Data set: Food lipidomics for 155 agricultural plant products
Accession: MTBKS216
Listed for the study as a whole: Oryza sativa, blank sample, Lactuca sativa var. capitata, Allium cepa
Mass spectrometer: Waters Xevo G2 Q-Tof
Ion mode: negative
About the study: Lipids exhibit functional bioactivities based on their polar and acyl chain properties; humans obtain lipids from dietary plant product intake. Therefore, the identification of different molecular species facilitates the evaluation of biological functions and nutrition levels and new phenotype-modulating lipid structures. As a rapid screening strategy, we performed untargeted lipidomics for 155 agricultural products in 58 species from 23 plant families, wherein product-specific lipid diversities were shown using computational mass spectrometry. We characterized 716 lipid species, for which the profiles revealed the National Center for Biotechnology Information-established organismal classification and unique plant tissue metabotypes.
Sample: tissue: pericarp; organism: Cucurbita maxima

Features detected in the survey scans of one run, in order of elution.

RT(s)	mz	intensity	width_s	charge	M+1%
83	221.8430	3.8e2	3	-	-
83	132.8660	3.3e2	6	-	-
83	137.0097	5.3e2	4	-	-
83	180.9261	4.6e2	3	-	-
83	195.8112	2.3e2	6	-	-
83	184.9517	2.2e2	2	-	-
83	670.4479	4.0e2	1	-	-
84	174.9592	2.9e2	2	-	-
84	320.7130	2.6e2	3	-	-
84	322.7153	2.2e2	2	-	-
84	318.7220	1.8e2	2	-	-
84	295.0428	3.0e2	2	-	-
84	197.8096	2.9e2	3	-	-
85	189.8597	4.7e2	2	-	-
85	142.8826	2.7e2	4	-	-
86	134.8646	4.8e2	5	-	-
86	293.1781	3.6e2	2	-	-
86	107.0225	2.2e2	2	-	-
86	164.8326	5.5e2	2	-	-
86	514.3173	1.9e2	2	-	-
87	295.2279	5.6e2	3	-	-
87	324.7102	2.8e2	2	-	-
87	671.4740	2.5e2	1	-	-
87	691.4409	2.2e2	2	-	-
87	293.1754	3.4e2	3	-	-
87	180.9228	5.0e2	2	-	-
87	219.8448	4.1e2	5	-	-
87	132.8654	4.4e2	2	-	-
87	428.6412	2.5e2	1	-	-
88	122.8915	5.2e2	1	-	-
88	182.8413	2.0e2	5	-	-
88	210.9522	4.4e2	2	-	-
88	221.8439	4.3e2	4	-	-
89	210.9488	5.8e2	3	-	-
89	691.4340	2.4e2	3	-	-
89	206.9740	4.0e2	1	-	-
89	132.8684	3.5e2	5	-	-
89	143.8669	3.5e2	3	-	-
89	134.8677	3.4e2	3	-	-
89	166.9090	3.4e2	1	-	-
